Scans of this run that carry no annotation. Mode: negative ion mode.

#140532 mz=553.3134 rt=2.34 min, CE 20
115.0397  100
85.0091  68
423.2495  61
255.2318  54
553.3187  54
135.0830  43
306.9034  40
177.2189  27
396.9053  23
485.8904  23
201.9670  23
270.8573  22
197.0872  21
430.8331  20
185.0198  20
376.0790  20
239.7881  19
259.9615  19
453.2816  18
410.8657  18
103.9096  17
517.6927  17
255.7748  16
547.9703  16
512.0314  15
211.0753  15
217.9356  13
368.9708  13
507.5435  12
521.2814  12
87.1225  11
525.6384  10
112.8900  10
192.1288  10
68.9078  8
278.9122  7

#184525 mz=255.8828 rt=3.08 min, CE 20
237.2223  100

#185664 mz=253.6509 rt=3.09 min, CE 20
127.0387  100
111.0078  84
240.0892  63
120.9940  56
216.1741  46
73.9645  46
57.0350  40
77.0382  40
223.9631  37
189.0764  36
41.9993  29
128.0039  19
138.0541  18
90.0047  13
237.2171  11
196.9706  6

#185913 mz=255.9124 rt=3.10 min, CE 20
255.2332  100
256.2363  27

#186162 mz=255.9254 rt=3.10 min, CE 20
255.2333  100
256.2363  44

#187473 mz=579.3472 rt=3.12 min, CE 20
579.3458  100
255.2313  52
131.0350  42
465.3190  41
282.2525  39
218.9165  31
61.9888  31
127.0506  30
123.0830  27
491.1208  26
130.9420  25
463.2806  22
256.2363  20
449.3250  20
450.7992  18
334.6614  17
437.2603  17
303.2435  15
420.2297  15
295.0937  15
132.0857  14
368.9282  14
559.1550  14
336.9092  13
409.0639  12
132.0377  12
248.7435  11
239.8527  11
437.2821  11
339.1966  11
301.8415  10
209.0399  10
485.9287  9
415.1376  9
432.7742  9
182.9696  9

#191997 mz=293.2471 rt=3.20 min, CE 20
293.2463  100
220.1472  87
221.1539  75
96.9616  55
125.0956  37
136.0527  32
268.1743  28
81.9545  26
256.1516  21
83.0151  13
275.1759  11
232.1442  9
255.9082  4
191.8974  4
276.7326  4

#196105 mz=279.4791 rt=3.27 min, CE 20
207.1389  100
251.8445  87
146.9569  65
264.0944  53
236.1162  47
146.9976  41
193.1493  40
109.0792  40
96.9551  33
226.1111  26
162.9375  12
172.9149  10
223.7451  8

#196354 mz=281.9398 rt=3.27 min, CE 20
281.2493  100
282.2524  35

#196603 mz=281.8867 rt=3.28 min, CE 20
281.2494  100
282.2524  22

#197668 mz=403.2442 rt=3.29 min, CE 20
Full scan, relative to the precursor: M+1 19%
281.2492  100
98.9715  46
59.0128  30
301.2188  21
364.2572  20
255.2289  13
99.0085  12
212.0051  11
147.0323  11
149.0065  11
367.0876  11
272.0309  10
303.2313  9
92.0504  9
361.6689  9
285.2705  9
99.0248  7
356.9657  6
159.0662  5
99.0820  4
321.2400  4
212.9816  4
355.2810  4
319.2678  3
178.9578  3
283.6877  3
281.8155  2
363.2506  2
298.0616  2
271.3210  2
333.7212  2

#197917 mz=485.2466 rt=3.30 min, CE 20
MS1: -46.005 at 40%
363.2517  100
281.2478  88
59.0137  39
98.9728  30
183.0015  20
229.1049  15
419.3041  14
255.2360  13
240.7326  13
101.0242  11
265.9669  10
464.1439  8
41.9975  6
288.9709  6
141.0180  6
304.7691  5
367.7943  5
403.3140  5
192.8479  4
381.0266  4
439.3628  4
306.9398  3
139.0359  3

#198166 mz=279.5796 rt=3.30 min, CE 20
176.9288  100
101.9667  59
207.1367  43
147.0481  42
59.8898  33
59.0131  24
93.8865  24
196.1475  21
260.2009  14
122.1361  11
219.1466  7

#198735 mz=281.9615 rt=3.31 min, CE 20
281.2491  100
282.2522  37

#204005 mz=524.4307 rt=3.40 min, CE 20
524.4301  100
263.8851  18
125.0955  13
420.3374  12
206.7945  12
352.2859  10
476.4075  9
433.9163  9
410.9561  9
43.0166  9
71.0500  8
206.8154  8
284.2674  6
278.8360  6
491.6519  5
411.2872  5
212.1703  4
162.0203  4
240.0999  4
282.0976  3
495.6587  3
186.1217  2
298.2472  2
128.9629  2
310.2098  1

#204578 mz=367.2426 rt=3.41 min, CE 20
269.2524  100
327.7725  75
283.2633  61
201.9575  59
309.2801  58
75.0052  57
192.9919  54
96.9615  39
205.0652  38
203.0932  32
244.1935  25
202.9601  24
176.9044  23
193.2032  20
246.9455  20

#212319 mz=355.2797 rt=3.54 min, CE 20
117.0355  100
283.2637  26
83.0503  14
227.0415  8
59.0130  8
226.9530  8
248.0969  8
208.0717  6
170.9512  4
122.0017  4
283.2282  3
301.1530  3
101.0590  3
345.2583  3
302.9955  3
98.9704  3
300.8515  3
166.0404  2
185.0424  2
324.1040  2

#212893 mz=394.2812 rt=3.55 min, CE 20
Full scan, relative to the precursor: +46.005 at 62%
116.0393  100
117.0360  42
355.2667  12
64.0041  7
354.2698  6
279.3224  5
155.0292  5
351.1400  4
337.3051  4
255.2310  4
384.0781  4
328.2776  4
391.9917  3
332.3271  3
377.8044  2

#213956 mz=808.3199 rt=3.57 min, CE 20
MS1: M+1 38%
480.3086  100
562.3108  86
704.1178  49
681.2352  40
667.5980  35
808.3195  32
584.2962  31
666.2999  31
748.2979  26
309.1898  26
301.2365  26
726.3093  25
311.2232  23
420.9895  20
366.3359  19
186.1937  19
300.2371  18
122.9709  18
207.1409  18
666.7020  17
705.5009  14
596.5588  14
726.2089  14
399.0000  13
423.0978  13
731.4594  12
592.3806  11
726.3837  10
349.1692  10
124.1103  10
369.0921  9
624.8408  9
502.5605  8
253.8387  8
663.2788  7
644.3340  6

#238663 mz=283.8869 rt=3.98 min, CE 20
283.2650  100
284.2681  20

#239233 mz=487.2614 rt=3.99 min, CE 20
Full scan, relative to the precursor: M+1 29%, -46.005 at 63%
365.2655  100
283.2630  85
59.0130  23
141.0184  22
140.9765  16
181.9421  15
406.2260  14
487.2585  13
306.8969  11
284.2642  10
244.2422  10
176.1333  10
383.6967  10
98.9670  9
99.0049  8
323.2537  8
407.0144  8
124.9557  8
130.9418  7
181.0089  7
122.8669  7
80.9198  7
359.2933  6
345.9171  5
229.1044  5
101.1088  5
198.9557  4
158.9586  4
405.2629  2

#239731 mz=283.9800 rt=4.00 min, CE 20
283.2648  100
284.2681  31

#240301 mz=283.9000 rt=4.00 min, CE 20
283.2646  100
284.2675  22

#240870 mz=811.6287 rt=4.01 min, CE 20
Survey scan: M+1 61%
283.2635  100
169.0501  36
151.0400  31
532.6633  18
799.1588  15
341.2027  15
125.0586  13
529.8925  12
549.9564  12
548.2220  12
330.0873  11
648.2052  11
811.6222  11
282.8657  10
515.8521  9
172.1437  9
216.1792  9
90.0047  8
411.6821  8
253.1526  7
799.2177  7
381.6845  7
782.4975  7
59.0140  7
62.8977  6
258.1810  6
647.2438  6
675.4789  6
795.0167  6
536.3764  6
163.0837  5
566.2964  5
338.0835  5
618.3175  5
158.0681  5
505.0252  4

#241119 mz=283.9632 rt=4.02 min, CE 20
283.2647  100
284.2675  32

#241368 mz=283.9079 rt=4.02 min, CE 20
283.2646  100
284.2675  21

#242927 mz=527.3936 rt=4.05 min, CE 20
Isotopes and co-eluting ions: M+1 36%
125.0962  100
527.3926  74
261.1322  72
451.3327  52
243.1248  45
454.2732  40
59.0105  35
205.1205  35
341.1378  31
280.9455  31
46.0518  31
169.0888  30
100.9332  30
467.3503  29
151.0358  28
79.9195  28
183.0056  27
398.9360  26
363.2452  23
283.2638  20
365.2660  19
448.2791  18
187.0997  17
49.9829  16
125.8352  16
61.9912  16
116.0718  16
241.7560  14
85.9428  14
240.9752  12
296.3420  11
178.9249  10
331.7708  10
116.9707  6
345.8784  6

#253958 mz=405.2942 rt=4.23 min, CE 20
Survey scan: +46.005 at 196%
283.2625  100
405.2887  42
61.9865  18
197.9661  16
215.1382  14
183.0015  12
336.1056  10
386.0557  9
385.1144  8
361.2127  8
297.2758  6
285.2679  6
309.2757  6
389.0998  3
387.2728  3

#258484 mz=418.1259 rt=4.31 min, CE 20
59.0144  100
60.0175  5

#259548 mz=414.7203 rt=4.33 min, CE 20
59.0137  100
58.9944  26
306.1965  23
200.1273  20
265.0835  19
115.0378  17
312.1212  15
213.1457  14
397.3091  13
84.0540  12
380.8228  11
143.1017  11
105.9551  10
409.3939  6
342.1112  5
146.9890  4
301.9133  4
289.7361  3
301.2423  3
125.0218  2

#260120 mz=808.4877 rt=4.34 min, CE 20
808.4780  100
85.0081  97
84.0122  62
283.2632  54
337.2344  30
788.6624  29
189.0918  28
758.3548  25
479.9640  25
660.1906  22
644.3416  22
292.2886  22
226.9215  22
574.4843  20
727.5446  19
109.0391  19
103.0494  18
562.9575  18
486.6851  18
643.3301  18
791.3778  17
763.0616  15
224.8585  15
749.2919  15
122.8823  14
317.6973  14
143.0471  13
522.2723  12
549.1644  12
65.0012  11
585.6741  11
480.3066  11
788.5357  11
73.9927  11
213.0587  10
703.4255  10

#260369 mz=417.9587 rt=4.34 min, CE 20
59.0146  100

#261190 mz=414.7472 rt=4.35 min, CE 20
59.0136  100
397.3092  28
258.7454  18
397.0920  17
359.2935  16
411.1678  16
327.0434  15
131.8642  15
195.1019  14
223.1320  14
191.0438  13
369.7361  12
283.2634  12
343.2274  9
162.9595  8
169.0168  8
280.9521  8
99.9024  7
351.4197  7
57.8973  6

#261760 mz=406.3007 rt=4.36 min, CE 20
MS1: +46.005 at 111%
284.2649  100
119.0528  24
386.1099  22
406.2993  17
59.0130  13
119.0334  9
278.2557  9
387.2784  8
303.9271  7
313.1437  6
191.0602  6
170.8060  6
284.3402  5
54.9072  5
283.9009  5
172.0980  4
344.2326  4
158.8640  4
152.0795  3
260.7109  3
319.7766  3
197.8641  3
388.2775  3

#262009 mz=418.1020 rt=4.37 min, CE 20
59.0143  100
60.0174  5

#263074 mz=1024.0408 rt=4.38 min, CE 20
603.9604  100
102.9755  90
469.9434  59
357.9276  42
827.9811  34
927.9385  27
581.9581  23
379.9279  22
693.9731  20
383.9743  16
383.3657  15
694.9438  13
402.4413  13
609.6719  13
317.3514  12
942.6326  12
960.3553  12
943.4800  12
420.8680  12
432.6790  11
577.5782  11
458.9954  10
427.2581  10
603.9025  10
143.0220  10
491.9441  10
668.6497  10
144.9145  9
518.0080  8
341.1956  8
365.0032  7
679.8022  7
844.8943  7
979.9241  7
422.2115  7
339.1959  6

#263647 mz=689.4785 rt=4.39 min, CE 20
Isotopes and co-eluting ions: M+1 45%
283.2641  100
689.4726  61
312.7468  30
269.2119  28
236.0375  16
255.2345  16
135.9149  16
272.0134  15
158.9617  13
386.3491  13
256.2360  12
386.9687  11
243.1573  10
215.2444  10
125.0223  10
101.0031  10
61.9888  9
78.9188  9
349.1587  8
322.1051  8
638.7200  8
680.8813  6
508.8629  6
639.8710  6
140.9848  6
631.4952  6
64.9565  6
426.9969  6
603.3651  5
407.2754  5
286.9940  5
190.0439  5
284.2548  4
112.9840  4
546.6941  4
622.5414  3

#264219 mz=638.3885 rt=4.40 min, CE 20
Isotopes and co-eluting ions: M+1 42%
61.9887  100
59.0147  23
280.2358  22
143.9895  16
171.0653  16
573.6182  15
307.2804  12
358.2400  11
281.2476  10
284.1954  9
508.3030  9
196.0353  8
313.2236  8
278.0417  8
609.5520  7
513.9904  7
447.8006  7
603.4439  6
238.1129  6
473.9089  6
232.9077  5
475.8842  5
119.1482  5
479.9865  5
560.9385  4
194.1230  4
536.9871  3
181.0931  3
425.3305  3
494.5963  2

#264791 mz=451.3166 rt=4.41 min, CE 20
65.0017  100
341.3036  30
407.3559  23
127.0385  15
204.9657  14
61.9887  10
305.1143  9
345.3148  8
388.2052  7
431.2781  7
283.2627  6
152.0493  6
305.2675  6
433.3156  6
97.0647  6
227.0524  6
178.0690  6
139.0874  6
111.0000  5
125.0022  5
390.3482  5
183.7796  5
83.0499  5
85.0089  5
431.3069  5
104.9956  4
208.8694  4
146.9973  3
43.0189  3
353.3960  3
342.3071  2

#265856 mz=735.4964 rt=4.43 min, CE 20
735.5048  100
319.1905  25
64.9990  22
215.0725  21
681.4545  19
256.2370  16
220.0076  15
717.4633  14
377.1966  14
364.9405  12
301.1771  12
324.9177  11
111.0418  10
475.4979  10
455.5331  10
315.2690  10
69.0724  9
345.1732  9
679.0148  9
187.0956  9
608.9505  9
503.3242  8
593.4281  8
356.4403  8
587.5347  8
255.9524  8
417.7463  7
311.2247  7
294.0493  7
666.6121  7
261.1143  7
195.1363  7
526.2346  7
205.0891  6
169.0844  6
479.2563  6

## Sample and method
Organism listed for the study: Mesocricetus auratus
Acquired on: Agilent 6545 QTOF
Sample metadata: chromatography: Reversed phase; Agilent InfinityLab Poroshell 120 EC-C18 (100 x 3mm,2.7um); material: Brain
Data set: Advanced Lipidomics Using UHPLC-ESI-QTOF-MS/MS Reveals Novel Lipids in Hibernating Syrian Hamsters
Accession: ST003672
